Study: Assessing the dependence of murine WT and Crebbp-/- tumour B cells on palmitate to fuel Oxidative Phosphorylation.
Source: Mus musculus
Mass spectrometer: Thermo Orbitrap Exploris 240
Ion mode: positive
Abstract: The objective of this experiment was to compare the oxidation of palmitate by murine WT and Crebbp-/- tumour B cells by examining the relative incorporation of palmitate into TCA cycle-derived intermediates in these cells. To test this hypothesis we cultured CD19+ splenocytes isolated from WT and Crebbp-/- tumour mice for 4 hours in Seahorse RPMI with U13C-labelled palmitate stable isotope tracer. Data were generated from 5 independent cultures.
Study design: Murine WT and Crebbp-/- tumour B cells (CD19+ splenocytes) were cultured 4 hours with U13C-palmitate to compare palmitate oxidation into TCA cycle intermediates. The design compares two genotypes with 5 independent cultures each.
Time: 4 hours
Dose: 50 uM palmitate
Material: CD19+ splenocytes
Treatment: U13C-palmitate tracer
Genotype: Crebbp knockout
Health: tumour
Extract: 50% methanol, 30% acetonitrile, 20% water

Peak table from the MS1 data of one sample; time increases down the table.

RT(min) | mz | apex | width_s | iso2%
1.71 | 222.113 | 3.7e5 | 22 | -
1.71 | 323.175 | 2.1e5 | 14 | -
1.71 | 113.071 | 1.9e5 | 20 | -
1.71 | 275.091 | 1.3e5 | 16 | -
1.71 | 316.344 | 1.2e5 | 9 | -
1.71 | 419.316 | 9.2e4 | 55 | -
1.71 | 492.238 | 8.1e4 | 15 | -
1.73 | 382.201 | 7.4e5 | 15 | -
1.73 | 867.341 | 3.2e5 | 16 | -
1.73 | 144.982 | 1.5e5 | 27 | -
1.73 | 447.692 | 1.3e5 | 11 | -
1.73 | 223.144 | 1.0e5 | 21 | -
1.73 | 196.097 | 9.9e4 | 6 | -
1.73 | 401.195 | 9.8e4 | 15 | -
1.73 | 249.123 | 7.2e4 | 9 | -
1.74 | 250.051 | 1.1e6 | 30 | -
1.74 | 212.110 | 1.4e5 | 11 | -
1.74 | 405.173 | 1.3e5 | 15 | -
1.74 | 128.082 | 1.2e5 | 27 | -
1.74 | 656.754 | 1.1e5 | 9 | -
1.74 | 634.271 | 1.1e5 | 20 | -
1.76 | 212.108 | 2.1e5 | 15 | -
1.76 | 839.563 | 8.4e4 | 23 | -
1.76 | 72.917 | 7.0e4 | 7 | -
1.76 | 114.055 | 6.9e4 | 10 | -
1.76 | 461.130 | 6.1e4 | 9 | -
1.78 | 212.089 | 1.1e6 | 12 | -
1.78 | 550.709 | 3.5e5 | 13 | -
1.78 | 339.621 | 3.0e5 | 15 | -
1.78 | 461.139 | 2.5e5 | 13 | -
1.78 | 97.991 | 1.3e5 | 19 | -
1.78 | 336.613 | 1.2e5 | 8 | -
1.78 | 119.090 | 1.1e5 | 15 | -
1.78 | 256.059 | 9.7e4 | 32 | -
1.78 | 614.367 | 9.5e4 | 6 | -
1.78 | 532.721 | 9.2e4 | 6 | -
1.78 | 290.035 | 8.2e4 | 11 | -
1.78 | 243.149 | 7.4e4 | 5 | -
1.78 | 366.211 | 7.3e4 | 6 | -
1.78 | 166.086 | 6.3e4 | 8 | -
